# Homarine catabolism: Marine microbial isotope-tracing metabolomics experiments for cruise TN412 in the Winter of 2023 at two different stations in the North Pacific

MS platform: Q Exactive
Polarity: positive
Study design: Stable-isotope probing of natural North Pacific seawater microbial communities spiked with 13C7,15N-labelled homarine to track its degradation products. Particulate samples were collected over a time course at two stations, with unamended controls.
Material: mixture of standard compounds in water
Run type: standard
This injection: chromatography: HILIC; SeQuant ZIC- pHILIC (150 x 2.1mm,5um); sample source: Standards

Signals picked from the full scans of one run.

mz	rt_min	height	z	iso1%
166.098	11.47	4.1e5	-	-
88.076	11.47	3.3e5	-	-
207.124	11.47	3.3e5	-	-
136.062	11.47	3.2e5	-	-
132.066	11.50	1.5e7	1	5
90.056	11.50	1.9e6	1	4
242.064	11.50	5.3e5	1	9
220.082	11.51	4.8e6	1	10
290.135	11.51	3.7e6	1	13
312.117	11.51	3.6e5	1	15
86.061	11.53	1.5e6	1	5
234.077	11.56	8.2e5	-	-
280.092	11.57	1.6e6	-	-
203.115	11.57	3.9e5	2	20
133.074	11.59	9.7e5	1	6
132.077	11.62	8.5e7	1	5
104.071	11.62	1.0e6	-	-
104.107	11.62	9.4e5	1	7
114.067	11.62	7.1e5	-	-
258.110	11.64	2.6e7	1	9
92.037	11.64	5.7e5	-	-
125.038	11.68	7.2e5	-	-
147.076	11.80	1.0e7	1	6
131.070	11.82	2.5e6	-	-
84.045	11.82	1.5e6	1	6
193.089	11.83	9.4e6	1	9
130.050	11.83	6.2e6	1	5
94.046	11.85	4.5e5	-	-
122.007	11.89	3.4e5	-	-
133.061	11.91	9.6e5	-	-
345.078	12.13	1.7e6	1	15
230.102	12.13	3.1e5	1	13
110.072	12.17	4.2e5	-	-
365.106	12.19	2.7e6	1	14
360.150	12.19	1.1e6	1	12
83.061	12.25	4.5e5	-	-
106.050	12.31	9.2e5	-	-
168.044	12.33	4.6e6	1	4
190.026	12.33	4.5e5	1	4
110.072	12.33	3.3e5	-	-
83.061	12.36	3.8e5	-	-
308.091	12.39	1.0e6	1	10
355.074	12.49	7.4e5	1	12
122.007	12.52	3.2e5	-	-
130.050	12.53	6.8e5	1	6
148.060	12.55	3.0e6	1	6
84.045	12.55	4.8e5	1	6
122.007	12.61	3.2e5	-	-
198.085	12.64	3.1e5	1	10
176.103	12.66	6.2e6	1	7
159.077	12.66	4.4e6	1	6
113.071	12.66	5.4e5	1	8
94.046	12.75	4.8e5	-	-
83.061	12.75	4.1e5	-	-
184.073	12.76	1.3e7	1	5
399.145	12.81	2.3e6	1	16
134.045	12.84	6.5e5	-	-
269.063	12.84	6.1e5	-	-
122.007	12.99	3.2e5	1	6
181.031	13.01	3.3e5	-	-
83.061	13.04	3.8e5	-	-
273.119	13.06	6.1e5	1	11
241.031	13.09	9.5e5	-	-
83.061	13.16	3.6e5	-	-
367.094	13.21	1.3e6	1	6
234.077	13.21	6.6e5	1	8
200.041	13.21	3.3e5	1	12
259.030	13.21	3.2e5	1	15
223.056	13.23	8.0e5	1	11
182.030	13.23	6.4e5	-	-
300.057	13.23	3.2e5	1	16
162.998	13.24	3.5e5	1	5
281.012	13.26	3.7e5	-	-
110.072	13.29	3.5e5	-	-
128.954	13.29	3.1e5	-	-
309.041	13.30	3.7e5	-	-
222.022	13.32	3.1e5	1	13
83.061	13.38	3.2e5	-	-
92.037	13.43	3.8e5	-	-
122.007	13.48	3.3e5	-	-
122.073	13.49	4.3e5	-	-
122.007	13.57	3.5e5	-	-
122.073	13.64	5.5e5	-	-
92.037	13.71	3.9e5	-	-
83.061	13.73	3.9e5	-	-
307.103	13.85	4.0e5	1	13
324.129	13.87	1.1e6	1	14
205.071	13.87	6.7e5	1	11
85.029	13.87	5.7e5	1	6
103.039	13.87	3.5e5	-	-
114.092	14.07	4.4e5	-	-
312.041	14.07	3.2e5	-	-
62.061	14.10	2.6e6	1	3
122.007	14.13	3.3e5	-	-
291.130	14.20	6.5e5	-	-
104.071	14.27	4.4e5	-	-
92.037	14.33	3.9e5	-	-
92.037	14.43	3.8e5	-	-
92.037	14.69	3.6e5	-	-
104.071	14.83	4.4e5	-	-
83.061	14.87	5.6e5	-	-
122.007	14.87	3.6e5	-	-
98.072	14.91	6.7e5	1	6
92.037	14.97	3.8e5	-	-
104.107	15.02	3.7e7	1	5
202.997	15.22	3.1e5	1	12
104.071	15.23	3.9e5	-	-
83.061	15.40	6.8e5	-	-
104.071	15.42	3.8e5	-	-
164.067	15.49	3.5e6	-	-
166.065	15.49	5.2e5	-	-
75.056	15.65	3.3e5	-	-
118.087	15.80	5.2e5	-	-
75.056	15.90	3.6e5	-	-
104.071	15.96	4.0e5	-	-
98.072	16.00	5.7e5	-	-
122.007	16.00	4.0e5	1	3
73.077	16.00	3.3e5	-	-
128.954	16.02	4.0e5	-	-
98.072	16.11	4.6e5	1	7
197.009	16.43	3.2e5	-	-
118.087	16.47	4.0e5	-	-
133.097	16.76	5.0e5	-	-
165.067	16.79	3.9e5	1	10
92.037	16.84	3.1e5	-	-
75.056	16.91	3.5e5	-	-
104.071	16.93	3.7e5	-	-
62.061	16.95	3.2e5	-	-
118.087	16.96	4.3e5	-	-
61.040	17.35	4.4e5	-	-
104.071	17.45	3.5e5	-	-
104.071	17.97	3.6e5	-	-
75.056	18.04	3.5e5	-	-
104.071	18.13	3.7e5	-	-
118.087	18.47	4.2e5	-	-
75.056	18.52	3.4e5	-	-
104.071	18.53	3.4e5	-	-
147.113	18.75	3.1e5	1	8
104.071	18.86	3.2e5	-	-
257.933	19.07	1.2e6	-	-
82.538	19.17	3.2e5	-	-
98.072	19.32	3.1e5	-	-
104.071	19.43	3.5e5	-	-
175.119	19.58	3.0e6	1	6
75.056	19.63	3.7e5	-	-
98.072	19.75	3.4e5	1	6
75.056	19.94	3.6e5	-	-
75.056	20.03	3.6e5	-	-
104.071	20.11	3.1e5	-	-
61.040	20.13	5.3e5	-	-
75.056	20.58	3.5e5	-	-
118.087	20.76	3.4e5	-	-
75.056	20.96	3.5e5	-	-
82.538	20.98	3.1e5	-	-
114.092	21.16	5.1e5	-	-
82.538	21.20	3.1e5	-	-
75.056	21.63	3.8e5	-	-
75.056	21.71	3.6e5	-	-
82.538	21.83	3.6e5	-	-
118.087	21.86	5.0e5	-	-
98.072	21.86	3.8e5	1	5
75.056	21.88	3.4e5	-	-
82.538	21.92	3.6e5	-	-
82.538	21.99	3.8e5	-	-
95.050	22.20	3.4e5	-	-
75.056	22.22	3.8e5	-	-
118.087	22.27	3.5e5	-	-
61.040	22.31	6.1e5	-	-
75.056	22.56	3.8e5	-	-
95.050	22.56	3.5e5	-	-
118.087	22.72	3.3e5	-	-
82.538	22.73	4.4e5	-	-
118.087	22.85	3.6e5	-	-
95.050	22.99	4.6e5	-	-
102.022	23.03	3.6e5	-	-
143.049	23.16	4.1e5	-	-
123.041	23.18	1.1e7	-	-
141.051	23.20	2.9e6	-	-
181.031	23.24	7.3e5	-	-
85.077	23.38	3.2e5	-	-
95.050	23.44	6.2e5	-	-
118.035	23.44	4.5e5	-	-
102.022	23.47	4.7e5	-	-
74.061	23.53	4.0e5	-	-
102.022	23.55	4.9e5	-	-
118.035	23.57	4.5e5	-	-
118.065	23.58	2.0e6	-	-
74.061	23.67	4.5e5	-	-
102.022	23.80	5.2e5	-	-
98.072	23.88	5.8e5	-	-
118.035	23.92	5.3e5	-	-
75.056	23.95	5.0e5	-	-
118.035	23.97	5.5e5	-	-
103.087	24.08	6.1e5	-	-
98.072	24.08	5.9e5	-	-
101.071	24.08	4.3e5	-	-
90.092	24.16	4.1e5	-	-
100.025	24.19	3.6e6	-	-
97.992	24.28	2.4e6	-	-
102.022	24.28	6.0e5	-	-
